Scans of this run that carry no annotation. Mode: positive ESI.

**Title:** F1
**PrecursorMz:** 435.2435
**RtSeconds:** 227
  174.068 = 314
  180.074 = 327
  181.019 = 234
  188.128 = 186
  199.082 = 296
  209.119 = 208
  211.073 = 194
  211.093 = 256
  217.132 = 225
  225.079 = 217
  231.100 = 256
  233.079 = 535
  237.081 = 190
  237.103 = 261
  239.012 = 278
  239.218 = 252
  243.112 = 199
  244.067 = 256
  275.160 = 194
  277.111 = 190
  289.091 = 234
  291.084 = 186
  312.137 = 301
  319.153 = 203
  333.202 = 358
  335.177 = 230
  341.230 = 199
  373.113 = 212
  380.189 = 217
  399.223 = 234
  401.091 = 190
  418.234 = 190
  433.053 = 225
  433.171 = 508
  433.215 = 999
  433.269 = 438
//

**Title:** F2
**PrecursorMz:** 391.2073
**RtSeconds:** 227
  107.083 = 209
  125.067 = 157
  163.076 = 129
  167.038 = 194
  173.063 = 126
  174.115 = 169
  175.068 = 160
  177.091 = 151
  183.102 = 132
  192.080 = 123
  193.065 = 175
  193.155 = 135
  195.083 = 163
  205.086 = 129
  219.108 = 129
  227.117 = 347
  233.061 = 246
  233.082 = 347
  235.084 = 215
  251.056 = 184
  261.176 = 154
  289.156 = 166
  294.132 = 255
  309.174 = 197
  317.229 = 138
  329.175 = 160
  331.096 = 129
  349.063 = 148
  355.215 = 218
  374.216 = 138
  375.215 = 163
  389.159 = 403
  389.186 = 781
  389.228 = 178
  389.249 = 178
  391.211 = 999
//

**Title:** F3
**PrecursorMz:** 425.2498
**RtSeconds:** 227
  97.095 = 234
  147.121 = 176
  163.083 = 183
  165.122 = 134
  177.049 = 162
  180.994 = 155
  183.066 = 214
  183.107 = 179
  198.993 = 241
  209.127 = 193
  221.128 = 165
  225.118 = 183
  228.070 = 176
  233.077 = 279
  253.062 = 186
  256.126 = 138
  265.098 = 141
  266.135 = 148
  273.025 = 196
  285.129 = 165
  289.174 = 145
  291.095 = 169
  303.037 = 152
  310.174 = 238
  318.039 = 179
  326.158 = 141
  335.171 = 158
  349.186 = 152
  373.133 = 145
  379.139 = 172
  382.231 = 196
  391.134 = 141
  413.170 = 145
  423.188 = 558
  423.245 = 740
  425.253 = 999
//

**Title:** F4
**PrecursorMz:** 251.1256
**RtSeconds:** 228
  167.054 = 999
  175.113 = 277
  185.123 = 638
  188.097 = 578
  195.096 = 445
  205.112 = 397
  207.165 = 590
  232.177 = 445
  238.024 = 602
  245.096 = 530
  249.137 = 927
//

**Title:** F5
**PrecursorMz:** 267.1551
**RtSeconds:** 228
  77.020 = 91
  119.089 = 99
  126.139 = 126
  155.003 = 97
  155.050 = 27
  163.110 = 163
  169.092 = 95
  175.136 = 95
  180.071 = 83
  181.018 = 81
  183.099 = 200
  191.077 = 167
  193.084 = 99
  195.161 = 95
  197.022 = 124
  199.097 = 39
  203.146 = 43
  207.106 = 109
  222.115 = 74
  231.093 = 80
  231.115 = 89
  232.105 = 112
  233.155 = 58
  249.153 = 80
  249.193 = 80
  251.174 = 97
  263.137 = 74
  265.143 = 95
  265.209 = 114
  267.152 = 999
//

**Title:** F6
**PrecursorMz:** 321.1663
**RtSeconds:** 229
  105.018 = 159
  107.084 = 126
  125.049 = 130
  152.965 = 191
  163.079 = 217
  168.085 = 104
  203.068 = 188
  229.052 = 94
  236.157 = 65
  245.074 = 188
  249.095 = 172
  259.073 = 201
  262.108 = 140
  283.030 = 188
  285.155 = 140
  288.085 = 97
  293.227 = 107
  303.111 = 91
  319.155 = 399
  319.210 = 149
  321.169 = 999
//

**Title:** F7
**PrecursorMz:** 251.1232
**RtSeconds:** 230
  95.082 = 581
  111.079 = 745
  121.097 = 283
  123.080 = 507
  123.113 = 626
  161.096 = 760
  189.099 = 895
  193.085 = 507
  199.021 = 462
  223.143 = 999
  235.156 = 730
//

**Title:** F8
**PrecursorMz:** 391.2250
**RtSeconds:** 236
  91.039 = 113
  107.078 = 96
  111.087 = 110
  112.079 = 120
  125.036 = 100
  131.068 = 88
  133.095 = 85
  142.097 = 103
  149.024 = 141
  163.102 = 91
  175.094 = 242
  179.077 = 86
  192.137 = 86
  197.142 = 93
  203.104 = 111
  203.126 = 106
  213.105 = 123
  214.125 = 115
  223.093 = 86
  227.127 = 345
  228.131 = 110
  231.126 = 191
  232.119 = 86
  245.119 = 186
  245.140 = 332
  281.175 = 85
  320.200 = 88
  333.159 = 86
  347.196 = 148
  355.217 = 618
  356.212 = 207
  371.138 = 85
  373.166 = 126
  373.221 = 999
  374.228 = 398
  389.193 = 227
//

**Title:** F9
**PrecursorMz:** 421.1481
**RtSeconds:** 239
  107.074 = 45
  109.104 = 50
  173.112 = 43
  180.989 = 83
  199.001 = 61
  207.131 = 53
  211.119 = 57
  217.080 = 43
  227.211 = 65
  229.120 = 106
  233.102 = 69
  235.046 = 40
  261.109 = 171
  265.115 = 49
  267.192 = 55
  271.050 = 39
  271.267 = 74
  273.154 = 53
  277.203 = 70
  293.102 = 47
  295.066 = 80
  297.205 = 40
  316.160 = 47
  319.208 = 55
  342.176 = 51
  349.239 = 48
  351.250 = 39
  362.216 = 52
  365.216 = 59
  369.265 = 87
  372.165 = 55
  407.208 = 55
  419.143 = 41
  419.195 = 126
  419.232 = 158
  421.145 = 999
//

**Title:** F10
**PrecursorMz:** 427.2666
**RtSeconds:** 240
  95.052 = 84
  117.074 = 94
  119.083 = 66
  122.038 = 75
  123.061 = 59
  125.096 = 66
  144.065 = 73
  167.042 = 62
  167.103 = 78
  169.113 = 61
  183.063 = 69
  191.052 = 65
  197.050 = 94
  215.074 = 69
  219.025 = 69
  255.111 = 69
  261.150 = 69
  267.168 = 69
  270.144 = 62
  271.081 = 75
  276.117 = 84
  292.107 = 66
  293.150 = 59
  304.100 = 88
  309.099 = 81
  369.199 = 88
  375.270 = 66
  381.187 = 93
  381.213 = 61
  399.114 = 59
  407.213 = 59
  411.190 = 58
  420.128 = 65
  425.216 = 166
  425.258 = 147
  427.269 = 999
//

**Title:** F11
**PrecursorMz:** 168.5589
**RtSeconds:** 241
  105.032 = 999
  115.007 = 203
  148.985 = 55
  156.952 = 224
//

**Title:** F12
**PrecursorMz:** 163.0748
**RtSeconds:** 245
  105.034 = 314
  163.075 = 999
//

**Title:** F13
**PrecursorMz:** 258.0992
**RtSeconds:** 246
  105.024 = 161
  105.036 = 143
  106.026 = 74
  117.091 = 217
  118.080 = 106
  118.098 = 58
  131.005 = 92
  135.112 = 61
  160.989 = 242
  161.981 = 95
  163.074 = 688
  164.082 = 521
  173.051 = 72
  178.986 = 106
  179.001 = 154
  181.001 = 63
  191.056 = 264
  196.970 = 129
  197.015 = 394
  197.087 = 79
  198.026 = 71
  201.976 = 61
  206.083 = 79
  214.990 = 130
  215.023 = 999
  216.030 = 197
  223.138 = 70
  231.082 = 74
  237.037 = 57
  238.039 = 58
  240.130 = 417
  240.192 = 79
  255.058 = 74
  256.255 = 103
//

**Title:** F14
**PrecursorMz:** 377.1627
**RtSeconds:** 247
  99.082 = 229
  127.096 = 187
  137.097 = 129
  160.978 = 292
  160.996 = 180
  163.095 = 132
  167.065 = 211
  172.107 = 138
  175.073 = 223
  175.140 = 169
  181.051 = 126
  191.057 = 235
  193.087 = 120
  197.002 = 310
  197.084 = 232
  198.015 = 180
  215.016 = 289
  255.207 = 156
  258.090 = 945
  275.203 = 150
  277.069 = 229
  285.057 = 144
  293.224 = 241
  295.084 = 999
  296.100 = 147
  297.182 = 178
  303.110 = 132
  312.069 = 135
  313.087 = 120
  318.186 = 178
  326.229 = 156
  343.224 = 144
  361.211 = 129
  375.132 = 147
  375.165 = 175
  375.228 = 214
//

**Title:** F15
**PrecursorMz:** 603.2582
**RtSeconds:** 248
  261.050 = 46
  261.107 = 308
  262.107 = 77
  363.175 = 75
  365.133 = 999
  366.136 = 178
//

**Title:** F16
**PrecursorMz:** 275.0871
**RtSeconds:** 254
  97.053 = 152
  101.022 = 98
  141.096 = 118
  155.097 = 93
  157.063 = 96
  169.089 = 166
  170.071 = 66
  171.053 = 81
  196.089 = 79
  227.096 = 123
  257.092 = 77
  257.141 = 75
  273.074 = 64
  275.089 = 999
//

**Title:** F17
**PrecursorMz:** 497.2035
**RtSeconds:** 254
  163.077 = 55
  259.088 = 256
  261.063 = 65
  261.109 = 999
  262.115 = 125
  318.143 = 48
  337.113 = 44
  377.149 = 132
  437.171 = 164
  461.261 = 41
  479.292 = 46
  495.228 = 44
  495.286 = 45
  497.197 = 747
//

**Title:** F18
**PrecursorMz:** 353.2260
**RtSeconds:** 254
  91.055 = 91
  95.085 = 82
  101.053 = 105
  105.036 = 177
  109.066 = 108
  133.066 = 122
  151.073 = 101
  151.118 = 89
  163.076 = 80
  175.113 = 348
  181.083 = 99
  183.072 = 120
  193.117 = 95
  210.112 = 116
  217.173 = 99
  227.098 = 110
  235.130 = 999
  248.142 = 80
  249.116 = 110
  253.087 = 76
  257.018 = 93
  262.216 = 103
  263.053 = 78
  290.181 = 74
  291.163 = 105
  305.141 = 116
  307.170 = 95
  318.195 = 162
  319.148 = 91
  333.140 = 80
  337.241 = 91
  351.101 = 82
  351.128 = 99
  351.204 = 531
  351.272 = 107
  353.225 = 506
//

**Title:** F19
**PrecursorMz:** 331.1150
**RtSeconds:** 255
  93.071 = 14
  95.082 = 14
  106.036 = 23
  115.052 = 19
  123.082 = 17
  137.127 = 18
  138.854 = 20
  141.071 = 15
  144.114 = 21
  148.971 = 17
  149.021 = 17
  149.063 = 120
  150.041 = 14
  150.065 = 29
  163.113 = 17
  167.033 = 13
  174.136 = 19
  191.177 = 27
  193.125 = 14
  213.114 = 17
  213.146 = 13
  220.188 = 15
  227.053 = 14
  237.122 = 15
  241.113 = 19
  253.169 = 21
  261.063 = 13
  271.130 = 15
  273.171 = 14
  275.200 = 18
  293.228 = 16
  297.227 = 12
  312.187 = 12
  329.196 = 23
  329.219 = 15
  331.117 = 999
//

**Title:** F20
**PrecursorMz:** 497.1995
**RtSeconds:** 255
  175.113 = 41
  259.095 = 999
  260.091 = 98
  261.109 = 725
  317.137 = 52
  337.107 = 55
  377.143 = 70
  437.147 = 64
  437.184 = 95
  495.228 = 47
  495.281 = 41
  497.199 = 573
//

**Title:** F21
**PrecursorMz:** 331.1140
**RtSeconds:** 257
  109.088 = 106
  121.102 = 127
  131.005 = 108
  133.089 = 123
  133.108 = 94
  141.073 = 104
  148.991 = 79
  149.003 = 110
  149.058 = 999
  150.058 = 127
  153.094 = 102
  155.141 = 96
  165.051 = 106
  167.074 = 87
  177.086 = 276
  177.117 = 125
  181.088 = 138
  183.142 = 98
  185.134 = 81
  199.159 = 83
  249.191 = 155
  255.165 = 74
  259.157 = 100
  275.208 = 174
  277.210 = 66
  291.148 = 93
  295.191 = 96
  296.227 = 93
  297.191 = 72
  313.241 = 87
  314.256 = 189
  315.135 = 79
  329.117 = 66
  329.169 = 136
  329.205 = 136
  329.234 = 66
//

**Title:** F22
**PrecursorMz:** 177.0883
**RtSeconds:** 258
  116.105 = 168
  177.087 = 999
//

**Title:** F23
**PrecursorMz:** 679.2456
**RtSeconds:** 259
  335.181 = 43
  337.104 = 570
  338.105 = 91
  363.190 = 62
  365.071 = 48
  365.133 = 999
  366.089 = 57
  366.137 = 160
  367.140 = 57
//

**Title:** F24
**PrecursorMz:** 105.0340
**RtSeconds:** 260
  104.980 = 130
  105.033 = 999
  105.066 = 136
//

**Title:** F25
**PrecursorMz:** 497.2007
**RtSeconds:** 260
  118.090 = 85
  125.081 = 63
  137.047 = 75
  175.112 = 140
  201.118 = 71
  205.075 = 60
  211.144 = 78
  211.172 = 79
  215.113 = 60
  221.122 = 61
  229.078 = 70
  235.177 = 63
  240.063 = 75
  249.155 = 74
  253.183 = 72
  257.104 = 65
  261.109 = 999
  262.114 = 107
  269.115 = 62
  277.186 = 70
  289.098 = 68
  317.130 = 98
  337.107 = 137
  338.086 = 78
  359.132 = 58
  365.225 = 58
  377.160 = 105
  428.265 = 61
  437.186 = 154
  438.195 = 93
  477.212 = 69
  479.306 = 123
  494.258 = 67
  495.208 = 156
  495.274 = 200
  495.298 = 210
//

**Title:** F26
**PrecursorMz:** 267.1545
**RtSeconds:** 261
  95.077 = 708
  97.095 = 398
  115.080 = 592
  122.105 = 514
  125.102 = 698
  145.076 = 417
  151.070 = 407
  155.068 = 776
  155.101 = 883
  173.084 = 524
  193.176 = 388
  196.993 = 485
  231.070 = 951
  231.140 = 815
  249.161 = 999
  249.188 = 524
  265.259 = 427
//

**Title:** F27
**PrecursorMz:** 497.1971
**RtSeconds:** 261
  107.052 = 78
  143.104 = 72
  168.143 = 50
  193.113 = 50
  227.129 = 122
  233.075 = 71
  235.122 = 150
  249.078 = 58
  257.071 = 52
  261.110 = 999
  262.112 = 61
  273.086 = 57
  279.088 = 54
  283.141 = 79
  295.157 = 91
  307.139 = 88
  307.190 = 53
  317.119 = 94
  337.106 = 170
  338.099 = 140
  341.093 = 58
  354.212 = 55
  363.216 = 87
  365.097 = 72
  375.213 = 69
  377.098 = 111
  377.153 = 138
  437.146 = 71
  437.180 = 118
  443.276 = 54
  445.122 = 75
  459.231 = 102
  479.339 = 84
  481.272 = 53
  495.214 = 83
  497.200 = 498
//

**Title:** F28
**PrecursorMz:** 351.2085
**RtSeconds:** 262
  122.106 = 43
  169.089 = 26
  181.110 = 46
  185.047 = 36
  193.111 = 55
  205.140 = 43
  206.767 = 52
  207.140 = 22
  233.150 = 33
  241.134 = 36
  258.113 = 23
  273.103 = 47
  276.173 = 41
  287.201 = 27
  290.142 = 21
  299.223 = 39
  305.198 = 39
  305.222 = 38
  314.188 = 22
  315.101 = 31
  315.194 = 40
  317.208 = 78
  334.192 = 51
  349.117 = 12
  349.193 = 223
  351.213 = 999
//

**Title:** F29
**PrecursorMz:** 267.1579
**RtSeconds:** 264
  85.071 = 64
  105.036 = 116
  115.057 = 76
  120.976 = 62
  153.078 = 51
  171.098 = 40
  173.161 = 98
  175.040 = 56
  177.175 = 66
  203.184 = 56
  206.118 = 66
  224.142 = 56
  231.177 = 79
  238.122 = 68
  249.148 = 98
  249.169 = 123
  251.157 = 59
  255.980 = 31
  265.135 = 66
  265.178 = 70
  267.155 = 999
//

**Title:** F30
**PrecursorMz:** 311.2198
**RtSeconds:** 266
  90.887 = 105
  95.045 = 130
  111.083 = 146
  119.089 = 134
  123.047 = 116
  139.105 = 109
  149.125 = 100
  151.066 = 177
  155.110 = 107
  167.113 = 112
  169.122 = 98
  187.105 = 148
  189.090 = 137
  194.126 = 123
  195.137 = 193
  199.146 = 141
  205.087 = 155
  205.117 = 100
  209.107 = 159
  209.130 = 112
  226.106 = 152
  236.112 = 107
  241.206 = 130
  249.116 = 155
  256.062 = 109
  259.165 = 107
  264.190 = 132
  273.181 = 159
  275.196 = 503
  281.214 = 107
  293.213 = 999
  294.218 = 109
  295.211 = 278
  309.118 = 125
  309.166 = 266
  309.202 = 225
//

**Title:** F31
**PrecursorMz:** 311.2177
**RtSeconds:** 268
  83.086 = 153
  93.070 = 345
  95.076 = 232
  99.038 = 209
  99.081 = 183
  109.100 = 163
  116.017 = 179
  141.095 = 159
  157.069 = 249
  157.089 = 189
  163.110 = 179
  165.095 = 339
  166.954 = 644
  177.117 = 202
  189.096 = 156
  193.117 = 189
  195.122 = 163
  195.150 = 186
  197.112 = 176
  211.180 = 279
  213.142 = 216
  215.029 = 179
  233.995 = 183
  234.044 = 269
  247.163 = 186
  254.065 = 392
  255.084 = 173
  275.190 = 289
  277.176 = 153
  279.079 = 325
  284.127 = 196
  292.186 = 199
  293.212 = 893
  309.156 = 202
  309.232 = 166
  311.214 = 999
//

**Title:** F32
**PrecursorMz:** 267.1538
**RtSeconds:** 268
  95.086 = 161
  149.098 = 218
  171.115 = 120
  177.090 = 101
  177.131 = 68
  179.107 = 142
  179.136 = 188
  193.128 = 87
  195.094 = 150
  196.181 = 205
  216.022 = 145
  221.189 = 106
  233.177 = 139
  247.169 = 150
  248.144 = 96
  249.107 = 131
  249.159 = 188
  249.926 = 30
  250.172 = 117
  251.092 = 120
  251.195 = 128
  265.259 = 156
  267.154 = 999
//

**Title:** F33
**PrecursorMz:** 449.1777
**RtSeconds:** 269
  125.075 = 50
  137.054 = 43
  165.092 = 33
  187.115 = 51
  189.094 = 54
  193.123 = 33
  203.126 = 73
  221.065 = 34
  221.112 = 46
  221.156 = 44
  227.122 = 43
  227.131 = 56
  229.053 = 39
  233.061 = 43
  233.080 = 53
  245.046 = 37
  245.135 = 36
  257.086 = 50
  259.096 = 34
  259.141 = 38
  261.069 = 39
  261.105 = 48
  279.104 = 43
  332.983 = 36
  333.069 = 152
  333.096 = 158
  352.212 = 37
  389.150 = 48
  411.240 = 98
  429.189 = 35
  429.257 = 117
  432.257 = 41
  447.199 = 50
  447.238 = 87
  447.288 = 69
  449.180 = 999
//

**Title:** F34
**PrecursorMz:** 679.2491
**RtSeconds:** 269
  337.045 = 52
  337.103 = 596
  338.108 = 92
  365.132 = 999
  366.139 = 225
  367.112 = 49
  367.142 = 56
//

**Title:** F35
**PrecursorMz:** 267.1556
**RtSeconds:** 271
  91.059 = 791
  98.019 = 250
  111.074 = 278
  125.058 = 930
  152.143 = 611
  160.998 = 541
  193.150 = 999
  207.101 = 180
  208.142 = 541
  248.127 = 708
  250.157 = 736
  251.212 = 500
  264.140 = 347
  265.239 = 611
//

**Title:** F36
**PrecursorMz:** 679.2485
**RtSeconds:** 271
  337.103 = 421
  338.105 = 107
  365.025 = 41
  365.062 = 55
  365.135 = 999
  366.139 = 131
//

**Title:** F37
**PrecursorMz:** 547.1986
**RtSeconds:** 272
  176.105 = 42
  207.086 = 51
  227.121 = 60
  233.076 = 174
  319.147 = 42
  337.104 = 999
  338.106 = 218
  339.103 = 45
  359.168 = 47
  493.015 = 44
  545.248 = 40
  545.297 = 100
//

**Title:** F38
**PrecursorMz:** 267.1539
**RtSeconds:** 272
  85.106 = 155
  94.074 = 85
  109.103 = 160
  115.075 = 112
  159.116 = 116
  163.074 = 83
  166.981 = 79
  176.191 = 41
  183.055 = 93
  203.102 = 70
  210.129 = 77
  221.193 = 95
  245.000 = 46
  250.150 = 75
  251.168 = 106
  251.210 = 87
  265.096 = 145
  265.266 = 174
  267.155 = 999
//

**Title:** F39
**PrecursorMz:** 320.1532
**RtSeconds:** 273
  129.093 = 293
  133.084 = 293
  145.071 = 400
  149.101 = 326
  155.113 = 440
  163.071 = 306
  166.089 = 240
  168.193 = 160
  171.082 = 260
  183.105 = 340
  197.125 = 313
  208.107 = 486
  211.127 = 306
  221.112 = 260
  233.109 = 413
  247.129 = 486
  265.209 = 113
  266.188 = 286
  272.133 = 353
  277.155 = 227
  282.216 = 340
  285.125 = 280
  296.091 = 253
  301.242 = 400
  303.152 = 486
  303.223 = 133
  308.063 = 326
  318.174 = 240
  320.152 = 999
//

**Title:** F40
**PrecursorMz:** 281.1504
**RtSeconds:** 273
  95.045 = 546
  100.083 = 481
  107.025 = 556
  107.050 = 433
  121.060 = 386
  137.105 = 433
  149.051 = 584
  163.071 = 792
  165.062 = 518
  165.131 = 433
  168.078 = 631
  185.090 = 481
  187.114 = 386
  188.114 = 320
  191.164 = 537
  195.106 = 453
  195.179 = 509
  211.028 = 424
  211.059 = 669
  211.079 = 999
  213.074 = 556
  225.092 = 698
  227.195 = 556
  239.050 = 481
  241.037 = 283
  256.046 = 368
  257.080 = 302
  258.081 = 622
  259.141 = 443
  262.185 = 443
  263.164 = 405
  263.195 = 283
  263.233 = 622
  265.135 = 763
  265.248 = 490
  279.240 = 782
//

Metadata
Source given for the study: environmental samples
Mass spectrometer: maXis
Study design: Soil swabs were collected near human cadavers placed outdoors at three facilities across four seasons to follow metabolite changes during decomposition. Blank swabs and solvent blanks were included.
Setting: temperate forest facility
Material: soil swab near human cadaver
Treatment: cadaver decomposition
Method: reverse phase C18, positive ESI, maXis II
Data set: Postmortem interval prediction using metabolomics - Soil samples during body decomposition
